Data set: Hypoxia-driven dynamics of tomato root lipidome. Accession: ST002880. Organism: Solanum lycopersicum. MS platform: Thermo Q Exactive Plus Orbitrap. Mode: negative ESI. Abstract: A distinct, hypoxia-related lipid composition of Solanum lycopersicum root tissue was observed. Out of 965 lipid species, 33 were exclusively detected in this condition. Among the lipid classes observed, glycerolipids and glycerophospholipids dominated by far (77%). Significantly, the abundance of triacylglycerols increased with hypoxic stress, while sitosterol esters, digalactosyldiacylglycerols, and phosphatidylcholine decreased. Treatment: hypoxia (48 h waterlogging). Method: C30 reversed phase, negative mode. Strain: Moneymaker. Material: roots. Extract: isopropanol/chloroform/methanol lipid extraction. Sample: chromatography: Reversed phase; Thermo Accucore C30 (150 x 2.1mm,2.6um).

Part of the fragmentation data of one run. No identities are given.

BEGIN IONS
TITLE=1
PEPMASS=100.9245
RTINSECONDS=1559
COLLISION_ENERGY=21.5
56.9635 4
100.9245 100
END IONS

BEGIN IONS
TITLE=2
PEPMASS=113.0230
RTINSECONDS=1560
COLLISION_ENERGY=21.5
68.9942 100
END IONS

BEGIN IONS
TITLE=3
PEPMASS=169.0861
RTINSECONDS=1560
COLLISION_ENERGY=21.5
71.0485 9
104.0565 5
125.0958 100
169.0860 35
END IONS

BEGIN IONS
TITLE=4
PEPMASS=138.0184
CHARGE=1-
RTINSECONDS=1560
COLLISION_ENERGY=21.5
70.9305 22
108.0203 8
138.0183 100
END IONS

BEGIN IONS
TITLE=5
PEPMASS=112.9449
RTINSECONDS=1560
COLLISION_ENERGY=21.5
68.9942 100
END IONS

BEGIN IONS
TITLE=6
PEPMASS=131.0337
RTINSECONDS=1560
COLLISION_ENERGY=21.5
85.0647 39
87.0434 100
99.9238 26
113.9248 97
131.0332 46
END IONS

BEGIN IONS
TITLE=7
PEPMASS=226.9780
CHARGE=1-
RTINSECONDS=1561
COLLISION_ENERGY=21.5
68.9942 7
112.9842 100
END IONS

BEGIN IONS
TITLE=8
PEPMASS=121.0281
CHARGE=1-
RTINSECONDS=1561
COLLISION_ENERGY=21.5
54.1480 2
71.0832 8
71.0875 4
121.0281 100
END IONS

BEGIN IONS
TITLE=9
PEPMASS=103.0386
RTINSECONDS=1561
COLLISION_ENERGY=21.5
57.0331 100
59.0486 22
61.9866 10
103.0383 22
END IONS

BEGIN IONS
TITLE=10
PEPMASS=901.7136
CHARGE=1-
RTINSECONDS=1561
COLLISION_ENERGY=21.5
71.1950 69
71.1991 100
82.6684 34
161.4562 40
178.8591 38
243.9849 34
317.2800 37
END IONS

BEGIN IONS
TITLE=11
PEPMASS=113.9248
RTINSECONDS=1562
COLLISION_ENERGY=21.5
68.9942 100
69.9975 97
97.9298 6
113.9247 37
END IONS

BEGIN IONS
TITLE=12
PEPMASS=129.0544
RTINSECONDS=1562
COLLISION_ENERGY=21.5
55.9399 50
61.9868 57
85.0281 100
125.8410 52
END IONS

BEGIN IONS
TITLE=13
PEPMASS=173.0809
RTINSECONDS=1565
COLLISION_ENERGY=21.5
59.0123 7
61.9870 5
71.0477 8
71.0519 18
96.8801 5
100.0432 4
111.0800 51
127.1118 5
127.1629 4
129.8776 7
156.9975 5
173.0809 100
END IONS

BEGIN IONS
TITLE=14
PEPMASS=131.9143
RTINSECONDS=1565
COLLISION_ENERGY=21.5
99.9243 12
100.9321 4
115.9193 100
END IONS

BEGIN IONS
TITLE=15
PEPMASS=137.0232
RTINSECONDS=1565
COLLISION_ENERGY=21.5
69.0192 22
81.0364 26
93.0332 100
93.0444 44
134.0401 22
137.0230 93
END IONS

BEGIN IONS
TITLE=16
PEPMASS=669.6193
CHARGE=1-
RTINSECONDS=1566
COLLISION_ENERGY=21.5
290.2700 3
407.0515 3
526.8896 3
625.6327 5
669.6190 100
END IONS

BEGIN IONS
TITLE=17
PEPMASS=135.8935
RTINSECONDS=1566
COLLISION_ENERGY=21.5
61.1564 5
70.3577 12
70.3618 28
97.2657 5
109.2216 5
133.3525 5
135.8935 100
END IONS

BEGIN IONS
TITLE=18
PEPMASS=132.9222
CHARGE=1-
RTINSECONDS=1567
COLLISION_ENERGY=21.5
100.9318 6
115.9193 100
116.9193 4
132.9221 19
END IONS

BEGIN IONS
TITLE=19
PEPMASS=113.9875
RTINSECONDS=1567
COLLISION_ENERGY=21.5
59.0486 4
68.9942 100
69.9975 89
97.9299 10
113.9875 18
END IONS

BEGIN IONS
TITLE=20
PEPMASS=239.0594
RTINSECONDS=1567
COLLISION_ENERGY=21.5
154.0616 7
195.1382 43
206.9420 6
207.8777 8
223.0280 100
END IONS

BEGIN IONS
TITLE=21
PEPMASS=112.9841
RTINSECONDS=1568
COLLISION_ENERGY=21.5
68.9942 100
112.9842 10
END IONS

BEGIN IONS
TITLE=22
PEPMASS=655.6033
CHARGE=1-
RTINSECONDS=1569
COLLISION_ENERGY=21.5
71.9917 2
100.9401 2
150.0927 2
153.8631 2
581.2659 3
611.6163 7
655.6035 100
END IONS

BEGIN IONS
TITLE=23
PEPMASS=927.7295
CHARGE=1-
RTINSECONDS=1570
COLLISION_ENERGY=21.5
70.8889 77
70.8931 100
99.0383 30
112.1106 30
307.6754 28
376.2459 34
385.9029 30
476.9689 32
779.8677 37
END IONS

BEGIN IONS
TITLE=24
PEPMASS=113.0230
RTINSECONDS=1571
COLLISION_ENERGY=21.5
68.9942 100
END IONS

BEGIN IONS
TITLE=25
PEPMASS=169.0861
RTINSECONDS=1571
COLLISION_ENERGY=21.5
71.0485 10
125.0596 5
125.0958 100
135.0640 4
169.0862 31
END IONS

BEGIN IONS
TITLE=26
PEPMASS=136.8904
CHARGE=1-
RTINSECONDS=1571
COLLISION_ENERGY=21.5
93.0329 9
93.0445 3
136.8904 100
END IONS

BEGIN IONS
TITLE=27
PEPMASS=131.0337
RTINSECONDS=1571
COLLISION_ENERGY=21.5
85.0642 29
87.0434 85
99.9242 33
113.9249 100
131.0343 27
END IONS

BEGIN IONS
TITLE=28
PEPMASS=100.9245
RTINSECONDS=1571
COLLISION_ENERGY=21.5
70.9267 6
70.9310 14
100.9245 100
END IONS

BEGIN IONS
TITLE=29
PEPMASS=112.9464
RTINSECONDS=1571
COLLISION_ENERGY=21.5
68.9942 100
END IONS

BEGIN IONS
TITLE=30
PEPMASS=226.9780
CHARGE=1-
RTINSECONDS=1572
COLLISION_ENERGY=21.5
68.9942 7
112.9842 100
END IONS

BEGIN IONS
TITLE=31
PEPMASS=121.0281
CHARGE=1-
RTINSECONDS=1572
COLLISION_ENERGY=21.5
71.0852 11
73.9369 2
79.9867 2
114.1326 2
121.0281 100
END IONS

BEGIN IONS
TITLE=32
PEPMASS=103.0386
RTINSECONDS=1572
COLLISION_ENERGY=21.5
57.0331 100
59.0487 27
76.9470 11
103.0387 37
END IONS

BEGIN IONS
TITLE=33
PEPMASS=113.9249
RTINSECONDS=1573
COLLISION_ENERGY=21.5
57.0330 3
59.0487 3
68.9942 100
69.9976 91
97.9299 3
113.9248 38
END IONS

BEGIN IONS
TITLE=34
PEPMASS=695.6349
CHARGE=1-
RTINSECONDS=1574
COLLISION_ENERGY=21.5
96.0581 1
276.2365 1
279.2340 2
288.3203 2
496.2771 2
555.4830 2
651.6440 5
695.6349 100
END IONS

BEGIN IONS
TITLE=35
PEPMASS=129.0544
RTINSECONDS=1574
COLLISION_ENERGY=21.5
51.0547 40
61.9870 60
71.0590 42
85.0280 100
END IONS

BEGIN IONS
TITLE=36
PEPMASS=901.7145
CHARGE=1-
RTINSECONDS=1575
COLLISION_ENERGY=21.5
118.9453 81
162.8594 90
288.1121 88
361.3351 100
391.1333 99
497.0108 88
END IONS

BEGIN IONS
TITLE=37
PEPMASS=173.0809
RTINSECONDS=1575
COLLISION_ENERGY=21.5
59.0122 11
91.0351 6
111.0805 45
117.8614 6
127.1117 6
129.8777 10
145.0857 8
173.0808 100
END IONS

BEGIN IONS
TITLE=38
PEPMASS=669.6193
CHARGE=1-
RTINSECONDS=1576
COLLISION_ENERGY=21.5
625.6280 5
669.6192 100
END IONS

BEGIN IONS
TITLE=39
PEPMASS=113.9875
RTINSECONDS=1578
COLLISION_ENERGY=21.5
68.9942 100
69.9976 84
97.9296 5
113.9877 17
END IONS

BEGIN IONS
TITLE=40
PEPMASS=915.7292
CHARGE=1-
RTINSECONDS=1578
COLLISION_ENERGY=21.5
174.8365 86
453.7727 89
558.9512 84
633.0816 100
END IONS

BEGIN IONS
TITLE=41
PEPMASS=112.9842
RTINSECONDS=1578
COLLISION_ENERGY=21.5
68.9942 100
112.9842 10
END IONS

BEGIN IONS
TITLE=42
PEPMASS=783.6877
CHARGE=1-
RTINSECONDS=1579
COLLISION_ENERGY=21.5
87.0739 3
87.0787 6
112.9842 11
134.8667 2
266.1329 2
783.6882 100
END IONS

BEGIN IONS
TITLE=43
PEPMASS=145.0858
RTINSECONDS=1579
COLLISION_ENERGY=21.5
83.0486 7
99.0801 6
100.9321 32
101.0592 10
101.9321 4
115.9193 100
116.9193 11
116.9265 4
145.0855 5
END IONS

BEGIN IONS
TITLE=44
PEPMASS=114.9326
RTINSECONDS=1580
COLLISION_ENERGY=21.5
62.9393 4
68.9942 72
75.9336 4
97.9298 10
99.9242 39
107.8822 5
114.9327 100
END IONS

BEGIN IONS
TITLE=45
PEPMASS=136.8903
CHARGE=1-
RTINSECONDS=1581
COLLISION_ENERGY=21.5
70.8853 7
70.8895 3
93.0329 7
93.0443 3
110.1094 2
128.8656 2
128.8761 2
136.8904 100
END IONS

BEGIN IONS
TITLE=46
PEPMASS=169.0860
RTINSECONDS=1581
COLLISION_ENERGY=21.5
71.0487 7
125.0591 6
125.0958 100
169.0859 37
END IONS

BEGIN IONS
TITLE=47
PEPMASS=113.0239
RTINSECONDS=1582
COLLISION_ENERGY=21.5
68.9942 100
END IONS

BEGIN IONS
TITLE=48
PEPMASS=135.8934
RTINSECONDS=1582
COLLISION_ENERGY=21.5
65.6260 5
70.0961 5
71.1952 23
71.1990 11
72.1423 5
87.6021 5
87.6786 5
96.0661 5
135.8934 100
END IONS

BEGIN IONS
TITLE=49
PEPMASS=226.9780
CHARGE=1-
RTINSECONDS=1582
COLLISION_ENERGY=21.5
68.9942 7
112.9841 100
END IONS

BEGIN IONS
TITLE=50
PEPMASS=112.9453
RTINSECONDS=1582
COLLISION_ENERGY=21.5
68.9942 100
END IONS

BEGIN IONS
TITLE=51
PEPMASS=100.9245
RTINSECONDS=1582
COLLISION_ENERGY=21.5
71.0469 12
71.0512 5
100.9245 100
END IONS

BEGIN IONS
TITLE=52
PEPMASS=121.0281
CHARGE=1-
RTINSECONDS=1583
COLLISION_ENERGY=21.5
50.5830 2
58.9479 2
70.3960 9
70.4003 10
121.0281 100
END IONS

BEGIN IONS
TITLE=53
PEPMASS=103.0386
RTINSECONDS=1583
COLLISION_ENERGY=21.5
57.0331 100
59.0486 26
84.9235 9
92.0629 11
103.0386 31
END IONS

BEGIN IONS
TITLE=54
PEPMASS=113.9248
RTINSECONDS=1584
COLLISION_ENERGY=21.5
57.0330 4
59.0486 4
68.9942 100
69.9976 91
97.9296 6
113.9249 32
END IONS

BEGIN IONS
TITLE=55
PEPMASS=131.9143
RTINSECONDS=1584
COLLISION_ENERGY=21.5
99.9243 9
100.9324 5
115.9193 100
129.1304 3
END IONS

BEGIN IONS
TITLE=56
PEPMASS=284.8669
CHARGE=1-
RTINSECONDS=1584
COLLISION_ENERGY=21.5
97.8745 7
112.9841 26
118.9542 6
158.8895 17
174.8113 6
252.8769 100
284.8670 9
END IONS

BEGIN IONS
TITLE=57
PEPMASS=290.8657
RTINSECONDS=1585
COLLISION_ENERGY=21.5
112.9841 5
164.8882 9
258.8755 100
290.8659 3
END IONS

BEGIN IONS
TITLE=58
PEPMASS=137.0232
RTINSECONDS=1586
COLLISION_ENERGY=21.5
93.0330 100
93.0444 43
137.0231 95
END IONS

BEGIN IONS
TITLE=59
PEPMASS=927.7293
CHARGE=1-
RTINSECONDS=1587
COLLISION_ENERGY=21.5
108.9625 91
291.0842 90
330.3076 98
422.8251 100
577.0383 96
607.3998 98
750.7604 89
END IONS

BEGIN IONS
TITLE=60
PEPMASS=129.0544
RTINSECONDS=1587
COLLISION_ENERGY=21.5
61.9867 100
85.0279 58
94.9033 29
END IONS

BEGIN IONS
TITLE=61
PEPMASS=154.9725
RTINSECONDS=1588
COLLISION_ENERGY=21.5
58.9899 11
60.9856 26
68.9942 16
112.9842 100
154.9731 3
END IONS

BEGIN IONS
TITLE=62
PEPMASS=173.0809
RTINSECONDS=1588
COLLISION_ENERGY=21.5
59.0123 8
78.9532 5
101.8730 5
111.0800 49
112.9843 8
129.8779 43
136.9565 5
149.9031 5
156.8939 6
165.1393 6
173.0808 100
END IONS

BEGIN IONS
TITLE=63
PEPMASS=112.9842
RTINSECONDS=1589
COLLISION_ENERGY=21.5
68.9942 100
112.9842 10
END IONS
